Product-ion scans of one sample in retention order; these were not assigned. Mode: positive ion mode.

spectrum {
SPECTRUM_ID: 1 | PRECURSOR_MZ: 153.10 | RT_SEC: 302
ProductMz,rel. int.
135.8705,33
134.9875,53
124.8643,100
123.8502,8
120.9797,7
110.9613,38
108.9987,33
107.9410,13
106.9531,55
96.0928,6
92.9478,34
83.9535,29
82.9044,17
}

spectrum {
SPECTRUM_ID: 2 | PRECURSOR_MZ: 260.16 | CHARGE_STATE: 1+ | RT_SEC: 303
ProductMz,rel. int.
245.0214,4
242.8857,100
242.0225,79
231.9901,13
231.0226,11
229.9484,4
224.8689,24
217.9558,8
217.0592,4
216.1277,5
215.0840,5
214.0391,11
200.9449,8
200.0744,7
198.0760,5
186.9445,12
185.8871,7
176.0142,5
}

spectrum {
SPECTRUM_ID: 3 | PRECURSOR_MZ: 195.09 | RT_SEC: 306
ProductMz,rel. int.
180.0254,3
176.9503,100
167.0571,11
165.0073,25
162.9039,3
152.8956,15
152.0965,11
150.9836,6
149.0520,19
139.1656,6
137.8927,26
134.9487,16
132.8935,4
124.9117,4
}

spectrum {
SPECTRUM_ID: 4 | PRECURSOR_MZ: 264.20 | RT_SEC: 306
ProductMz,rel. int.
246.9064,22
246.0273,100
235.9300,5
227.9701,4
222.0713,6
220.0016,4
218.9052,4
217.9977,23
204.0012,5
}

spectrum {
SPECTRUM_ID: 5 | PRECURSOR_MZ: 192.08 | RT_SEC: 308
ProductMz,rel. int.
174.8542,13
173.9635,100
163.9365,14
159.8731,7
156.0516,13
149.9424,11
145.9057,7
119.9519,3
104.8673,3
97.9794,4
}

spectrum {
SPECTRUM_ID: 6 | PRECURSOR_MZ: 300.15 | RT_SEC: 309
ProductMz,rel. int.
284.9630,5
283.0071,28
282.0241,100
271.9860,19
270.1001,5
268.0436,8
265.1414,7
263.9690,5
258.1410,9
257.0161,8
256.0474,13
254.0261,24
244.0086,5
240.0195,8
229.0984,5
214.8344,5
212.0359,6
201.9417,10
}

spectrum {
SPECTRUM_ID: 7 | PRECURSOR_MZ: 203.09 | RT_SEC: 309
ProductMz,rel. int.
188.0121,10
186.1020,15
184.9712,100
174.9944,68
171.0782,18
167.0056,5
162.0358,4
161.0085,30
159.0248,16
157.0447,14
147.0138,14
145.8181,4
145.0009,9
142.9582,11
139.0332,6
133.0608,17
114.8477,19
88.9529,12
}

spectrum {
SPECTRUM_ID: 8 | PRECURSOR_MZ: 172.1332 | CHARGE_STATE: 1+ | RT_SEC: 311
ProductMz,rel. int.
154.9308,100
153.9152,19
139.8643,22
130.0475,3
127.9438,4
126.0336,3
108.9213,5
}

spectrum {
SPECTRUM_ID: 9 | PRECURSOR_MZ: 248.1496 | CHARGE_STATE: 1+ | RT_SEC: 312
ProductMz,rel. int.
235.0651,9
232.9966,6
231.9982,100
221.9812,19
218.1136,7
214.0911,4
208.0031,22
207.0293,6
206.1132,16
203.9607,45
194.0631,3
192.1214,4
189.9153,11
189.1553,5
177.9444,5
177.0662,5
176.2099,5
164.0829,7
}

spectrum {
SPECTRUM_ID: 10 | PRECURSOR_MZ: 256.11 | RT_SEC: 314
ProductMz,rel. int.
238.9298,9
237.9257,100
228.9196,9
220.9200,12
219.8743,46
213.8813,11
211.9372,11
210.8819,44
209.8480,10
200.0997,9
193.0366,10
186.7894,20
185.8640,27
183.8690,14
173.8235,14
165.8966,29
164.9539,18
158.8457,21
}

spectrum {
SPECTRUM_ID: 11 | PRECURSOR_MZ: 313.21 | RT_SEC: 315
ProductMz,rel. int.
295.9862,9
294.9896,89
284.9512,7
270.0439,5
269.0108,8
267.9672,5
266.9707,13
265.1065,100
264.1046,5
249.0826,5
246.9673,5
244.0050,15
242.9730,12
241.9309,6
237.1532,5
225.0211,6
222.0406,10
213.0303,9
}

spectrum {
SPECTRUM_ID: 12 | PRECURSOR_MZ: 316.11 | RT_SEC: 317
ProductMz,rel. int.
299.0237,8
297.9659,30
288.0702,4
284.0417,4
283.0085,100
281.9814,17
272.0963,4
269.9366,6
256.0644,4
186.0952,4
180.9534,3
167.9074,53
148.9518,29
135.9803,4
}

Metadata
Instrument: LTQ Orbitrap XL
Preparation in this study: LC-HRMS/MS on LTQ Orbitrap XL, positive electrospray ionization mode.
Study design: Non-target screening of polar organic contaminants in Swiss wastewater effluent using high resolution MS/MS.
Method: positive mode, LTQ Orbitrap XL
Material: wastewater effluent
Data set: Characterising Swiss Wastewater with HR-MS/MS 2014
Accession: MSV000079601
